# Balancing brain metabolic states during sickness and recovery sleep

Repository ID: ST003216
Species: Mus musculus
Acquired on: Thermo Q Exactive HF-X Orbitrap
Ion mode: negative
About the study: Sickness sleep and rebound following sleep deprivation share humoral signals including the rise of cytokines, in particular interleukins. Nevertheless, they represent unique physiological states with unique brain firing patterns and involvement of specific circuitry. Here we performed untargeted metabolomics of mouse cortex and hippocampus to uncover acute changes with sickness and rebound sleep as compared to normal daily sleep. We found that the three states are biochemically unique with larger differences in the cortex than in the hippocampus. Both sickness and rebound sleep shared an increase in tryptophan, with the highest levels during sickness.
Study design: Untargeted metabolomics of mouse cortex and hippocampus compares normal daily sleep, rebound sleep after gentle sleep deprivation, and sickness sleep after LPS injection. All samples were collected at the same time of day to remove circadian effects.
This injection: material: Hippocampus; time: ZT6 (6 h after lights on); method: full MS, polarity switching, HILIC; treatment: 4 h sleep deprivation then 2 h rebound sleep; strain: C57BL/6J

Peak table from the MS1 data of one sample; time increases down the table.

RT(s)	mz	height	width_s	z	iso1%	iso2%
404	115.076	4.5e6	23	-	-	-
404	84.009	1.0e6	20	-	-	-
405	129.092	2.4e6	33	-	-	-
406	128.035	4.3e6	10	-	-	-
406	208.934	2.3e6	11	-	-	-
406	165.019	1.8e6	27	1	10	-
406	210.931	9.9e5	9	-	-	-
407	121.029	4.2e6	18	-	-	-
407	210.983	1.5e6	8	-	-	-
407	111.009	1.1e6	40	-	-	-
407	142.998	9.0e5	28	-	-	-
407	489.239	8.5e5	9	1	19	-
407	173.056	6.6e5	9	-	-	-
409	107.036	1.9e6	11	-	-	-
409	197.808	1.2e6	7	-	-	-
409	106.041	1.1e6	5	-	-	-
409	195.811	9.9e5	8	-	-	-
409	109.041	5.8e5	5	-	-	-
412	219.175	3.2e6	32	-	-	-
412	76.970	7.9e5	11	-	-	-
412	278.055	6.2e5	8	1	11	28
413	203.082	2.2e6	12	1	12	-
413	85.029	9.5e5	10	-	-	-
413	242.078	7.9e5	10	-	-	-
414	94.990	3.7e5	33	-	-	-
415	111.009	1.3e6	6	-	-	-
415	187.097	9.3e5	8	-	-	-
415	123.021	5.6e5	16	-	-	-
415	293.997	3.9e5	32	-	-	-
416	128.035	4.5e6	8	-	-	-
416	256.059	2.3e6	14	1	8	35
416	294.993	1.4e6	39	-	-	-
416	117.019	7.9e5	85	-	-	-
416	189.004	7.9e5	43	-	-	-
416	99.009	6.6e5	16	-	-	-
417	243.062	2.8e6	10	1	11	-
417	174.956	1.5e6	32	-	-	-
417	84.009	1.0e6	16	-	-	-
417	96.977	8.2e5	6	-	-	-
417	314.905	4.9e5	34	-	-	-
417	336.898	3.7e5	53	1	30	19
417	153.030	3.4e5	10	-	-	-
418	89.024	1.6e6	19	-	-	-
418	92.928	1.3e6	18	-	-	-
418	85.029	1.0e6	24	-	-	-
420	98.974	3.3e5	21	-	-	-
421	258.075	4.4e5	11	-	-	-
421	94.990	3.9e5	7	-	-	-
422	142.998	1.4e6	12	-	-	-
423	196.065	2.9e6	24	-	-	-
424	70.946	9.4e5	10	-	-	-
424	99.009	7.9e5	7	-	-	-
425	147.030	3.1e6	24	-	-	-
425	239.003	1.0e6	10	-	-	-
425	269.054	8.8e5	10	1	9	39
425	78.959	5.5e5	16	-	-	-
425	316.981	4.0e5	9	-	-	-
426	73.029	1.7e6	6	-	-	-
426	89.024	1.6e6	6	1	5	-
426	132.868	5.7e5	41	-	-	-
426	212.023	5.3e5	7	-	-	-
427	121.029	3.6e6	10	-	-	-
427	93.034	3.2e6	10	-	-	-
427	317.099	2.5e6	7	1	12	-
427	96.962	6.1e5	9	-	-	-
427	197.808	3.9e5	8	-	-	-
427	195.811	3.8e5	7	-	-	-
427	139.016	3.3e5	17	-	-	-
429	187.038	2.8e6	10	1	6	27
429	99.009	9.0e5	13	-	-	-
429	96.977	8.3e5	7	-	-	-
429	76.970	6.9e5	12	-	-	-
429	211.039	4.4e5	9	-	-	-
430	181.029	2.3e6	10	1	5	5
430	98.974	4.5e5	9	-	-	-
431	122.085	3.8e6	8	-	-	-
431	130.957	1.2e6	27	-	-	-
431	134.894	1.0e6	29	-	-	-
431	232.924	6.4e5	28	-	-	-
431	132.030	5.4e5	9	-	-	-
432	147.030	3.8e6	7	-	-	-
432	252.066	2.2e6	8	-	-	-
432	92.928	1.6e6	17	-	-	-
432	286.912	8.5e5	28	-	-	-
432	192.088	8.2e5	8	1	10	-
432	178.054	6.8e5	38	-	-	-
432	132.954	5.0e5	27	-	-	-
433	210.931	2.6e6	29	-	-	-
433	187.038	2.5e6	10	1	6	37
433	142.998	2.4e6	14	1	5	-
433	226.012	1.6e6	32	1	10	36
433	330.919	1.5e6	29	1	23	40
433	255.035	1.1e6	10	-	-	-
433	172.901	8.1e5	21	-	-	-
433	242.080	6.6e5	8	-	-	-
433	209.934	6.1e5	29	1	15	45
433	185.022	5.6e5	17	-	-	-
433	151.061	5.3e5	11	-	-	-
433	276.931	4.6e5	29	-	-	-
433	188.093	4.1e5	42	-	-	-
434	196.065	3.4e6	16	1	7	4
434	174.956	2.4e6	20	-	-	-
434	129.092	1.9e6	7	-	-	-
434	215.033	1.6e6	28	1	7	-
434	258.921	9.2e5	30	-	-	-
434	174.899	8.4e5	18	-	-	-
434	123.021	7.1e5	15	-	-	-
434	198.954	6.6e5	25	-	-	-
434	252.941	4.6e5	20	1	20	38
434	108.902	4.0e5	29	-	-	-
434	376.118	3.3e5	8	-	-	-
435	92.928	1.8e6	7	-	-	-
435	333.095	1.6e6	7	1	10	-
435	312.908	1.3e6	30	-	-	-
435	169.098	9.7e5	37	1	10	-
435	97.973	8.5e5	26	-	-	-
435	280.132	4.8e5	8	-	-	-
435	132.946	4.4e5	17	-	-	-
435	288.909	3.7e5	29	-	-	-
436	70.946	2.0e6	13	-	-	-
436	72.943	1.6e6	13	-	-	-
436	134.894	1.2e6	9	-	-	-
436	156.946	7.2e5	29	-	-	-
436	120.070	7.1e5	3	-	-	-
436	78.959	6.4e5	26	-	-	-
436	74.940	3.4e5	15	-	-	-
436	304.016	3.4e5	30	-	-	-
438	217.030	5.6e5	28	-	-	-
438	96.972	4.9e5	10	-	-	-
439	147.030	3.5e6	8	-	-	-
439	142.998	2.2e6	4	-	-	-
439	152.996	1.2e6	8	-	-	-
439	112.988	8.0e5	34	-	-	-
440	87.009	2.1e6	26	-	-	-
440	287.052	2.1e6	7	1	9	-
440	145.014	1.8e6	30	1	6	-
440	111.009	1.7e6	27	-	-	-
440	111.020	1.2e6	7	-	-	-
440	136.891	4.1e5	38	-	-	-
441	191.056	2.0e6	8	1	6	-
441	112.985	8.1e5	128	-	-	-
443	115.076	4.6e6	23	-	-	-
443	114.056	4.2e6	8	1	5	-
443	101.061	3.9e6	16	-	-	-
443	93.034	3.9e6	15	-	-	-
443	219.175	3.7e6	6	-	-	-
443	138.019	3.4e6	21	-	-	-
443	120.070	2.8e6	8	-	-	-
443	171.139	1.5e6	89	-	-	-
443	151.040	6.8e5	106	-	-	-
444	157.123	4.4e6	39	-	-	-
444	129.092	2.4e6	7	-	-	-
444	73.029	2.1e6	17	-	-	-
444	87.009	1.8e6	5	-	-	-
444	165.040	1.5e6	44	-	-	-
444	84.009	1.2e6	6	-	-	-
444	166.993	1.1e6	5	-	-	-
444	316.981	4.5e5	7	-	-	-
444	327.057	3.6e5	7	1	17	-
445	168.050	5.3e5	55	-	-	-
445	185.012	3.6e5	8	-	-	-
447	112.985	7.5e5	26	-	-	-
447	96.977	6.5e5	25	-	-	-
448	123.902	3.6e5	75	-	-	-
449	157.123	4.4e6	7	-	-	-
449	211.001	4.3e6	8	1	6	-
449	87.045	3.4e6	7	-	-	-
449	143.108	3.3e6	32	-	-	-
449	165.040	2.9e6	7	-	-	-
449	166.993	1.2e6	6	-	-	-
449	102.056	7.0e5	54	-	-	-
450	226.996	4.4e6	6	-	-	-
450	98.967	2.9e6	6	-	-	-
450	156.946	5.8e5	8	-	-	-
451	147.030	3.7e6	11	-	-	-
451	139.984	2.7e6	8	-	-	-
454	116.928	4.0e5	54	-	-	-
456	197.022	2.3e6	8	1	5	-
457	121.029	4.5e6	10	-	-	-
457	167.021	3.5e6	8	1	5	-
457	165.019	2.4e6	9	1	10	-
457	95.980	1.0e6	24	-	-	-
457	282.084	8.9e5	9	1	14	-
457	361.007	6.4e5	12	-	-	-
458	143.108	3.4e6	18	-	-	-
458	87.045	3.2e6	10	-	-	-
458	185.012	1.2e6	9	-	-	-
458	84.009	1.2e6	18	1	4	-
458	182.073	7.3e5	3	-	-	-
459	89.024	1.6e6	37	-	-	-
459	85.029	1.1e6	23	1	6	-
460	96.970	2.8e6	5	-	-	-
460	173.009	1.2e6	19	-	-	-
460	112.051	8.6e5	37	-	-	-
460	367.105	4.8e5	8	1	15	-
460	113.024	4.2e5	17	-	-	-
461	219.175	3.7e6	30	-	-	-
461	111.009	1.8e6	19	-	-	-
461	101.024	1.7e6	16	1	6	-
461	96.977	6.1e5	16	-	-	-
461	160.098	4.2e5	10	-	-	-
462	222.098	3.0e6	11	1	9	-
462	73.029	2.1e6	37	-	-	-
462	174.041	1.3e6	38	-	-	-
462	76.970	9.6e5	43	-	-	-
462	307.067	3.3e5	9	-	-	-
463	174.957	2.1e6	8	-	-	-
463	85.029	1.2e6	9	-	-	-
463	341.171	8.5e5	8	1	20	-
463	351.199	7.2e5	8	-	-	-
463	78.959	6.1e5	8	-	-	-
463	343.178	5.4e5	7	1	21	-
463	437.070	4.4e5	10	-	-	-
465	159.077	1.5e6	7	1	8	-
465	156.946	7.5e5	6	-	-	-
466	391.154	8.0e5	10	1	18	28
466	189.090	7.0e5	9	-	-	-
466	393.161	4.7e5	10	1	14	30
467	401.181	8.0e5	10	1	7	14
468	129.092	2.5e6	42	-	-	-
468	142.998	1.1e6	11	1	7	-
468	254.015	4.7e5	40	-	-	-
469	84.009	1.3e6	10	-	-	-
469	130.022	6.0e5	71	-	-	-
472	115.076	4.3e6	5	-	-	-
472	96.970	3.1e6	15	-	-	-
474	171.139	1.6e6	38	-	-	-
474	145.014	9.4e5	23	-	-	-
474	172.958	9.3e5	18	-	-	-
475	121.029	4.3e6	16	-	-	-
475	143.108	3.3e6	7	-	-	-
475	195.051	2.6e6	11	1	7	-
475	166.994	1.3e6	14	-	-	-
475	157.037	1.1e6	9	-	-	-
476	138.020	3.7e6	25	-	-	-
476	175.025	9.3e5	9	-	-	-
476	102.056	6.4e5	12	-	-	-
477	142.998	8.1e5	5	-	-	-
478	156.946	8.9e5	12	-	-	-
478	94.990	5.2e5	14	-	-	-
479	85.029	1.3e6	11	-	-	-
480	157.123	4.6e6	30	-	-	-
480	165.040	2.0e6	29	-	-	-
480	173.093	1.0e6	9	1	8	-
482	174.017	1.0e6	10	-	-	-
482	106.041	5.3e5	5	-	-	-
483	94.990	4.4e5	6	-	-	-
484	348.087	4.5e5	10	-	-	-
486	143.108	3.3e6	15	-	-	-
486	165.040	3.2e6	6	-	-	-
486	500.126	1.0e6	9	1	17	-
486	95.980	9.3e5	12	-	-	-
486	617.205	8.6e5	8	1	26	9
486	112.051	8.5e5	7	-	-	-
486	170.046	5.1e5	9	-	-	-
486	518.136	4.0e5	11	1	19	-
487	290.088	1.6e6	9	1	11	-
487	84.009	1.2e6	9	-	-	-
487	166.993	1.2e6	14	1	4	-
487	320.092	5.5e5	10	1	13	-
487	519.186	5.0e5	11	1	14	-
487	330.080	3.4e5	9	-	-	-
488	93.034	4.2e6	40	-	-	-
488	383.046	1.4e6	30	1	14	-
489	157.123	4.5e6	17	-	-	-
489	121.029	4.2e6	6	-	-	-
489	138.019	3.7e6	28	-	-	-
489	219.175	3.6e6	9	-	-	-
489	87.045	3.5e6	35	-	-	-
489	174.017	2.9e6	7	-	-	-
489	96.970	2.4e6	5	-	-	-
489	401.057	1.1e6	27	-	-	-
489	333.049	5.4e5	10	-	-	-
489	347.103	3.4e5	21	1	15	-
491	111.009	2.7e6	32	-	-	-
491	73.029	2.0e6	35	1	5	-
491	85.029	1.2e6	21	1	7	-
491	96.977	6.1e5	31	-	-	-
493	101.061	4.2e6	28	-	-	-
493	209.030	2.6e6	56	-	-	-
493	145.014	9.6e5	13	-	-	-
493	112.988	8.7e5	34	-	-	-
494	96.970	2.2e6	6	-	-	-
494	190.036	9.4e5	47	-	-	-
494	83.014	4.2e5	67	-	-	-
495	174.957	3.5e6	34	-	-	-
495	111.009	2.7e6	18	1	6	-
495	99.009	1.0e6	64	-	-	-
495	234.923	5.8e5	42	-	-	-
496	76.970	7.0e5	21	-	-	-
498	71.014	7.3e5	59	-	-	-
498	386.112	6.3e5	9	-	-	-
498	356.976	4.2e5	10	-	-	-
500	423.095	9.0e5	8	-	-	-
500	365.036	8.5e5	15	-	-	-
500	288.120	5.0e5	8	-	-	-
500	278.998	4.4e5	19	-	-	-
501	175.005	3.5e6	6	-	-	-
501	143.108	3.4e6	17	-	-	-
501	373.039	2.8e6	8	1	19	48
501	101.024	1.3e6	103	-	-	-
501	350.931	1.2e6	9	-	-	-
501	348.933	9.7e5	9	-	-	-
501	151.040	7.8e5	88	-	-	-
501	117.019	7.7e5	76	-	-	-
501	572.080	6.8e5	8	-	-	-
501	175.012	5.2e5	7	-	-	-
501	372.031	5.1e5	9	-	-	-
501	201.021	4.9e5	12	-	-	-
501	358.974	3.9e5	9	-	-	-
501	102.020	3.8e5	39	-	-	-
502	253.002	1.7e6	9	-	-	-
502	156.946	1.6e6	26	-	-	-
502	350.049	1.6e6	10	-	-	-
502	135.030	1.3e6	13	-	-	-
502	420.083	6.1e5	9	-	-	-
502	263.070	5.5e5	8	-	-	-
502	234.991	5.2e5	8	-	-	-
503	358.046	3.9e6	11	1	12	44
503	421.079	2.3e6	9	1	17	-
503	335.095	1.5e6	7	1	12	-
503	322.021	9.6e5	6	-	-	-
503	393.048	9.0e5	12	-	-	-
503	437.019	6.2e5	8	-	-	-
503	88.012	4.7e5	15	-	-	-
503	257.007	4.0e5	11	-	-	-
503	321.013	3.7e5	8	-	-	-
504	121.029	4.3e6	6	-	-	-
504	127.004	3.8e5	15	-	-	-
504	286.978	3.3e5	7	-	-	-
505	175.006	2.9e6	9	1	7	-
505	271.004	1.7e6	7	-	-	-
505	123.061	1.5e6	8	-	-	-
505	113.024	1.4e6	16	-	-	-
505	71.014	8.6e5	11	-	-	-
505	174.983	6.6e5	9	-	-	-
505	175.701	5.5e5	12	-	-	-
505	174.352	5.4e5	12	-	-	-
505	175.038	4.9e5	8	-	-	-
505	302.035	4.1e5	13	-	-	-
505	299.031	4.0e5	6	-	-	-
505	94.038	3.4e5	336	-	-	-
506	87.045	3.5e6	18	-	-	-
506	299.053	7.3e5	9	-	-	-
506	175.035	4.2e5	12	-	-	-
506	239.115	3.3e5	8	-	-	-
507	79.957	4.3e6	4	-	-	-
507	171.006	2.9e6	3	-	-	-
507	175.007	1.3e6	7	1	16	-
509	93.034	4.3e6	14	-	-	-
509	126.011	2.4e6	4	-	-	-
509	93.001	8.6e5	41	-	-	-
509	134.047	4.0e5	41	-	-	-
510	171.139	1.8e6	86	-	-	-
510	78.959	1.1e6	13	-	-	-
510	81.953	5.4e5	4	-	-	-
511	129.092	2.7e6	44	1	9	-
511	874.096	7.2e5	12	1	48	40
511	363.074	6.1e5	7	-	-	-
512	80.965	4.1e5	9	-	-	-
513	499.051	4.6e6	10	1	9	16
513	125.004	3.4e6	8	-	-	-
513	624.066	1.5e6	12	-	-	-
513	106.981	8.8e5	10	-	-	-
513	95.980	8.2e5	67	-	-	-
514	111.947	2.7e6	10	-	-	-
514	81.953	9.4e5	6	-	-	-
514	749.081	8.6e5	14	-	-	-
514	250.021	7.8e5	9	-	-	-
514	124.410	6.3e5	14	-	-	-
514	123.606	6.1e5	13	-	-	-
514	626.062	4.1e5	9	-	-	-
515	219.175	4.0e6	27	-	-	-
515	506.124	1.9e6	8	1	15	9
515	125.001	1.4e6	9	-	-	-
515	631.140	1.3e6	8	-	-	-
515	88.040	1.2e6	3	-	-	-
515	76.970	7.5e5	62	-	-	-
515	756.155	5.5e5	9	-	-	-
515	374.036	5.0e5	10	-	-	-
515	254.034	4.2e5	9	-	-	-
515	135.045	3.9e5	30	-	-	-
515	128.007	3.8e5	10	-	-	-
515	231.098	3.4e5	9	-	-	-
516	121.029	4.3e6	30	-	-	-
516	226.048	4.1e6	10	1	6	-
516	130.062	2.1e6	6	-	-	-
516	152.996	1.5e6	10	-	-	-
516	181.027	1.2e6	8	-	-	-
516	167.011	5.0e5	9	-	-	-
516	92.022	3.7e5	106	-	-	-
516	625.068	3.4e5	11	-	-	-
517	78.959	2.8e6	11	1	6	7
517	112.051	1.3e6	29	-	-	-
517	242.080	1.2e6	10	-	-	-
517	230.019	3.7e5	12	-	-	-
519	93.034	4.1e6	4	-	-	-
519	124.010	4.1e6	11	-	-	-
519	101.061	3.8e6	6	-	-	-
519	179.056	1.0e6	31	-	-	-
